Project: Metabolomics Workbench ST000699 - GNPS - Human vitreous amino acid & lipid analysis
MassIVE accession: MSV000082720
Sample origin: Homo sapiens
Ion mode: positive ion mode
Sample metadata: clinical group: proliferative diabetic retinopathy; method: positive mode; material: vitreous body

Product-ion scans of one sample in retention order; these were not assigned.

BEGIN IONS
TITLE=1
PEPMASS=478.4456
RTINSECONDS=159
88.1142 100
461.2877 15
END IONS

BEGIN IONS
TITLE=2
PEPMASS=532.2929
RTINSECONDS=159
117.0721 2
119.0857 100
120.0891 49
133.0657 16
134.0692 7
135.0804 4
157.0996 2
158.1048 2
199.1168 2
235.1466 4
236.1545 5
237.1643 2
238.1630 2
244.1076 3
263.1279 12
264.1307 8
307.1171 4
307.1320 3
308.1180 3
371.2416 3
397.1977 8
398.2037 14
411.1796 5
412.1850 14
END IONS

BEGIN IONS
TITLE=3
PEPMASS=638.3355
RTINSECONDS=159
337.0227 7
338.0269 3
393.0876 6
394.0901 4
469.1174 2
470.1197 4
525.1771 10
526.1816 26
581.2396 15
582.2448 100
621.3092 7
END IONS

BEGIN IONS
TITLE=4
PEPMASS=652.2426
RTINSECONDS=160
241.0822 3
523.1746 5
525.1796 8
526.1808 10
579.2463 7
582.2408 5
592.2225 3
635.2897 100
637.2968 7
644.3141 16
END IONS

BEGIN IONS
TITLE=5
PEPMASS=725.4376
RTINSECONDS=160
88.1134 100
89.1159 18
581.2427 18
582.2405 7
637.3027 55
638.3098 17
654.3310 3
656.7806 8
659.2826 9
665.7793 3
666.3049 3
686.7942 16
695.3026 36
695.7993 6
723.0714 4
END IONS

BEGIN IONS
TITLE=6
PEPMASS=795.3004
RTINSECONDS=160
581.2395 3
637.3025 16
654.3295 7
735.2715 100
736.2852 2
753.2811 25
795.2957 6
END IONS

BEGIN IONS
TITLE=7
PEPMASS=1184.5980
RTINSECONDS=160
119.0857 2
397.2003 6
411.1810 2
531.2735 100
548.3013 12
637.3025 5
1184.5951 46
END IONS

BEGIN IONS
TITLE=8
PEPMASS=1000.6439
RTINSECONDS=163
151.0962 42
347.3150 48
364.3418 100
637.3042 6
654.3369 2
1000.6395 37
END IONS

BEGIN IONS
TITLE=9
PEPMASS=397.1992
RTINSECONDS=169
107.0825 3
113.0616 7
119.0858 100
133.0646 7
135.0776 8
171.1135 2
256.9686 30
263.1237 33
311.9285 3
338.9686 12
END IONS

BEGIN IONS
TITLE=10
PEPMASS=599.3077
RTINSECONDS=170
69.0466 24
119.0863 27
133.0634 5
235.1496 2
263.1263 9
307.1127 3
390.9246 3
397.2001 7
411.1782 4
479.8706 3
531.2731 100
538.8810 10
539.3103 3
599.3111 82
END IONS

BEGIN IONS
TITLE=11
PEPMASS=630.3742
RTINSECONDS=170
100.1135 17
119.0861 15
133.0662 2
135.0833 1
263.1248 9
307.1198 2
397.1981 9
411.1954 3
529.5727 2
531.2739 64
630.3809 100
END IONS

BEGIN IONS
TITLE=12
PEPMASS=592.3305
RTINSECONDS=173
321.0300 10
377.0903 51
433.1530 100
531.2701 3
575.2880 9
592.3281 16
END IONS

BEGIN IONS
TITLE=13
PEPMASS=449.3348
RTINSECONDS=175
59.0625 100
88.1121 2
212.9681 5
222.8787 3
238.9443 3
238.9572 7
256.9615 12
256.9818 6
274.9825 3
282.8927 6
282.9451 8
298.1101 4
299.0026 4
300.9601 2
300.9790 3
301.0255 6
323.0193 4
330.0966 2
333.2904 3
344.9377 5
344.9793 2
361.0076 4
367.2476 6
405.0299 10
414.2944 11
449.3336 63
END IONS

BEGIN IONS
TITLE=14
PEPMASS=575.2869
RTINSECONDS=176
215.1438 5
271.2068 5
279.1140 8
321.0280 9
335.1791 17
377.0894 26
410.8982 2
433.1537 100
501.2099 3
531.2666 4
575.2880 19
END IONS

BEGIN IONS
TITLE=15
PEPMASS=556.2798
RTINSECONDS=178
107.0497 3
131.0846 2
159.0806 20
175.0157 4
231.0801 5
253.1206 3
357.0696 4
373.1010 3
483.1920 11
539.2554 100
END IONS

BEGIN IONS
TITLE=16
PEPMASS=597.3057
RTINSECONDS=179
59.0633 10
269.1361 1
372.9235 1
372.9544 2
403.2157 2
453.0031 1
455.1324 16
473.1700 1
474.9385 1
537.2788 6
537.8857 1
555.2725 1
597.3085 100
END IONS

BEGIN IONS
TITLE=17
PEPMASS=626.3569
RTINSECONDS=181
88.1125 32
297.0752 2
327.0803 2
465.3996 3
503.8312 1
626.3604 100
END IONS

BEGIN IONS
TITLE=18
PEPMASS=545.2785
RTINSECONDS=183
165.0309 4
183.0413 17
229.0013 45
355.2854 5
356.2813 4
379.1077 15
383.3141 3
384.3187 4
435.1702 100
545.2787 31
END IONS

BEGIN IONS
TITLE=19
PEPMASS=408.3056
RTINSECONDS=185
113.1353 4
149.0236 100
167.0347 14
178.1143 3
195.1223 3
221.1732 9
248.1608 4
250.1763 17
261.1500 3
266.1718 4
279.1613 8
362.3111 3
367.2688 4
391.2838 37
391.3468 4
408.3042 11
END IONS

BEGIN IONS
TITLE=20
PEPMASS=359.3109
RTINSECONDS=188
59.0621 6
98.9771 11
152.0610 4
180.9737 3
195.9289 8
209.1849 7
212.9818 5
214.9554 5
216.9426 10
229.0374 4
229.1090 13
230.0489 7
234.9208 4
234.9593 3
239.2333 3
254.9506 4
256.9650 18
257.9283 7
257.9650 25
266.0733 4
267.2712 9
274.9740 9
275.9321 6
275.9725 11
298.9536 12
298.9719 4
300.0307 3
316.9713 5
317.9968 6
338.9749 11
341.2655 5
341.3060 52
341.3554 8
342.0952 100
342.3000 3
END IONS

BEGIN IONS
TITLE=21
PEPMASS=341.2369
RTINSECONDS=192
247.0515 6
323.2249 100
341.2355 32
END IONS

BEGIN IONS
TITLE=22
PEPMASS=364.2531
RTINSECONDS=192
57.0748 6
71.0882 5
72.0920 2
81.0696 3
83.0847 3
109.1017 3
110.1077 5
113.1321 3
123.1151 6
124.1241 2
253.2525 6
254.2617 6
255.2583 15
272.2734 2
273.2652 6
323.2258 80
327.2908 8
328.2942 5
329.2652 3
329.2939 100
329.6610 3
341.2325 32
346.2999 3
347.2559 3
347.3060 70
END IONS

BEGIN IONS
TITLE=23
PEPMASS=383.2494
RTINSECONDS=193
323.2250 100
324.2318 2
341.2343 32
359.2404 3
383.2520 20
END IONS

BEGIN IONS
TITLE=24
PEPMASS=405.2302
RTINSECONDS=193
323.2244 65
341.2388 4
341.2459 8
345.1734 2
345.2075 2
405.2262 100
END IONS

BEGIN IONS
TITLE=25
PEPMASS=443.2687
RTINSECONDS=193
98.9759 2
309.2105 38
323.2254 100
324.2288 6
327.2187 15
341.2354 31
345.2326 2
359.2501 3
383.2442 16
383.2630 5
401.2534 4
443.2648 33
END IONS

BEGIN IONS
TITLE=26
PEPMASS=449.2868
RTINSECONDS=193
59.0631 12
59.0709 2
104.9925 8
315.2205 9
315.2298 5
323.2313 2
367.2809 100
389.2615 34
407.2590 6
407.2813 4
END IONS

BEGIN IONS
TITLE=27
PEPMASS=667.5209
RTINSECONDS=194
309.2103 18
323.2250 43
324.2272 1
327.2190 5
341.2366 18
359.2452 2
367.2813 1
383.2496 8
401.2724 1
607.4994 39
625.4862 1
625.5079 4
643.5419 1
665.4333 2
667.5170 100
END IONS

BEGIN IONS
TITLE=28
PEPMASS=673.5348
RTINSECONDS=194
329.2435 100
367.2806 14
389.2600 5
613.5029 6
673.5306 50
END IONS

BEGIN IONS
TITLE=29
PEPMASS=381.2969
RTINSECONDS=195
260.9638 1
323.2240 1
323.2392 5
381.2984 100
END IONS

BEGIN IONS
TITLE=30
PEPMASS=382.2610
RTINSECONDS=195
323.2241 100
341.2429 38
365.2898 6
382.2652 24
END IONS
